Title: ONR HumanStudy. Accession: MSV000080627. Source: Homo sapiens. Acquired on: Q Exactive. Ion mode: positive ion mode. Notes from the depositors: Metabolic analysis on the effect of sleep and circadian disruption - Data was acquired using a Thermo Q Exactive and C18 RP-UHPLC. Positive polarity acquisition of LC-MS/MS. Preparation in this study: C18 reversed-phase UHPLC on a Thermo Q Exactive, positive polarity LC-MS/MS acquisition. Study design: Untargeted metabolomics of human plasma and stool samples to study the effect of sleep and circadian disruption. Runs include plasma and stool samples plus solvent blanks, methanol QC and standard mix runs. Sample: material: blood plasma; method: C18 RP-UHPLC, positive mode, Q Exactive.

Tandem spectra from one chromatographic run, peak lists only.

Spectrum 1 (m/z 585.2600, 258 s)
mz,intensity
585.2620,293
457.8214,30
392.7844,33
357.2773,194
355.2674,47
300.1451,57
299.1373,300
298.1256,999
297.1225,859
270.1344,35
238.1112,36
141.0203,111

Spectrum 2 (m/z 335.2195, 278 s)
mz,intensity
335.2188,998
184.0766,105
136.0525,999
124.1128,147
123.1178,110

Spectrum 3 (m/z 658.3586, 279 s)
mz,intensity
483.3374,33
482.3365,101
465.3195,324
464.3158,778
447.3157,89
446.3047,201
356.2726,98
355.2627,304
338.2618,155
337.2517,645
319.2415,157
241.1617,60
229.1611,65
227.1824,62
213.1634,127
199.1499,35
192.1051,71
159.1183,31
119.0859,45
111.0647,37
110.0601,999

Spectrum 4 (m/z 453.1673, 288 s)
mz,intensity
453.1668,999
313.2740,14
208.0349,16
184.0757,43
143.0966,13
109.1021,14
104.1076,11
86.0969,12
81.0702,11

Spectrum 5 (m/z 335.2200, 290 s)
mz,intensity
335.2183,999
251.2303,23
149.0247,27
102.8486,19
95.0860,42
93.0706,25
83.0863,27
81.0704,33
69.0705,22

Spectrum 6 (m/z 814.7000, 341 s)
mz,intensity
185.0767,101
184.0732,999
124.9998,44
86.0963,105

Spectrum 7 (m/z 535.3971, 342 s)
mz,intensity
535.3968,116
339.2499,40
256.1594,153
255.1560,999

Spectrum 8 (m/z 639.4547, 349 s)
mz,intensity
639.4551,697
362.2357,222
361.2320,999
361.1908,49
360.2266,79
359.2160,340
212.1182,178
95.0861,42
81.0708,46

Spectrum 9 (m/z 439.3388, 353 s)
mz,intensity
439.3398,999
373.2340,40
342.9982,30
327.2315,72
242.2856,32
230.0301,33
195.1401,56
149.1334,42
109.1020,55
90.9772,30
81.0705,44
71.0861,68
57.0704,61

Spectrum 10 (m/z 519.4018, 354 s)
mz,intensity
519.4001,215
503.4190,48
417.2606,39
362.1953,80
361.1928,87
303.2279,142
240.1653,122
239.1613,999
195.1017,39
184.0734,132
109.1019,32
104.1068,140
95.0862,40

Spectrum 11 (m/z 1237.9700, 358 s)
mz,intensity
642.4733,131
641.4725,312
620.5052,30
619.4894,64
362.2355,177
361.2321,999
361.1909,42
361.1692,32
339.2504,52
325.2166,33

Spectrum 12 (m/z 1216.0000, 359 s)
mz,intensity
743.7968,36
641.4817,54
620.4920,382
619.4904,999
386.1831,33
361.2384,215
340.2595,145
339.2499,737
337.2440,31
277.1219,36
146.9832,137
79.9031,31

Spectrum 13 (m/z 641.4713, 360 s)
mz,intensity
641.4719,266
362.2354,248
361.2320,999
359.2165,33
325.2102,34

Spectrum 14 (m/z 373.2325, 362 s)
mz,intensity
328.2350,132
327.2265,825
289.3461,43
284.1160,36
262.1563,38
159.0027,40
150.0929,228
126.9180,35
97.1022,42
90.9765,999
57.0706,37

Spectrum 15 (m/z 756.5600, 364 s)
mz,intensity
756.5600,101
184.0735,999
146.9818,234
86.0964,218

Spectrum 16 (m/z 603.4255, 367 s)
mz,intensity
586.6006,77
525.7893,73
442.2848,75
325.2112,223
324.2023,999
268.1393,92
267.1323,933
253.1165,72
218.9862,62
164.0109,69
116.9932,156
113.9329,67
103.9851,132
77.9694,293
71.9424,48
69.0705,72
67.0899,49

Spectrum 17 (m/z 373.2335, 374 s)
mz,intensity
373.2390,136
363.3162,37
329.2475,61
328.2351,139
327.2266,799
121.0917,31
90.9765,999

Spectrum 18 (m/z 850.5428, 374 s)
mz,intensity
782.5757,58
599.5086,78
309.9782,42
184.0733,999
165.0262,38
146.9817,740
109.1027,49
86.0963,350
83.0862,48
71.0860,39
69.0706,36

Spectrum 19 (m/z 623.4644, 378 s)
mz,intensity
623.4648,265
538.6317,30
538.5423,38
362.8559,34
344.2245,290
343.2215,999
325.2154,58
170.1592,34
119.0864,32
109.1012,33
107.0862,35

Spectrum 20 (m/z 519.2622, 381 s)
mz,intensity
519.2612,999
478.3450,6
476.3092,6
475.3013,11
420.2450,35
419.2344,49
365.1865,7
364.1749,41
363.1715,101
315.1944,8
308.1148,10
307.1082,66
252.0530,10
251.0463,55
238.7428,6
184.0758,6
90.9770,6
80.9485,8

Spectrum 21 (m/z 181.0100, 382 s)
mz,intensity
159.9713,47
148.9637,51
141.9832,87
141.9604,38
140.9961,118
139.9879,879
139.0758,34
131.9743,89
125.9738,37
118.9674,200
117.9806,32
116.9719,999
114.9574,39
113.9636,180
98.9623,74
57.9352,55

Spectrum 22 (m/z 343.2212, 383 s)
mz,intensity
343.2212,999
299.1989,131
276.7304,59
244.2439,56
107.9676,96
90.9770,103

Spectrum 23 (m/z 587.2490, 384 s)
mz,intensity
520.2640,417
519.2609,999
226.0226,31
114.0924,37
113.0719,117
90.9772,36

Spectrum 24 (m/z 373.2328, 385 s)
mz,intensity
329.2441,53
328.2354,215
327.2264,912
100.8674,31
90.9765,999
77.0254,31

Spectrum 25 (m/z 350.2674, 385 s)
mz,intensity
350.2660,999
328.3654,54
311.2008,75
311.1276,101
305.2682,220
304.2602,941
113.9190,48
90.9770,95
65.0915,46
60.8890,39
59.9272,46

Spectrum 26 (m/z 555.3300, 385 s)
mz,intensity
498.2811,436
497.2786,999
458.5312,55
441.2248,111
206.8046,54
158.9652,59
111.8677,50
90.9771,73

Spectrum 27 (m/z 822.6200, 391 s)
mz,intensity
737.1240,36
301.8557,30
198.0904,42
185.0794,39
184.0733,999
160.8502,31
146.9835,264
140.0683,31
89.0558,36
86.0965,283
60.0815,31

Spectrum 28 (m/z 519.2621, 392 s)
mz,intensity
519.2611,999
420.2424,39
363.1757,115
315.1931,64
307.1101,40
263.2591,108
262.2520,327
226.7494,31
162.9369,28
161.9728,29
131.0368,31
101.0433,28
90.9773,42
80.9486,35

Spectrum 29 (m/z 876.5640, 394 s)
mz,intensity
810.6108,31
808.6006,48
627.5406,32
625.5266,142
603.5395,50
599.6449,31
184.0733,492
146.9818,999
95.0860,33
86.0964,540
83.0862,30
81.0703,36
71.0862,36

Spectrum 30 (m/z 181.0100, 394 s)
mz,intensity
159.9711,46
148.9634,47
141.9833,95
141.9604,39
140.9960,140
139.9879,831
139.0757,34
131.9744,96
125.9738,48
118.9673,180
116.9719,999
113.9636,166
98.9623,91
72.9377,31
57.9355,35
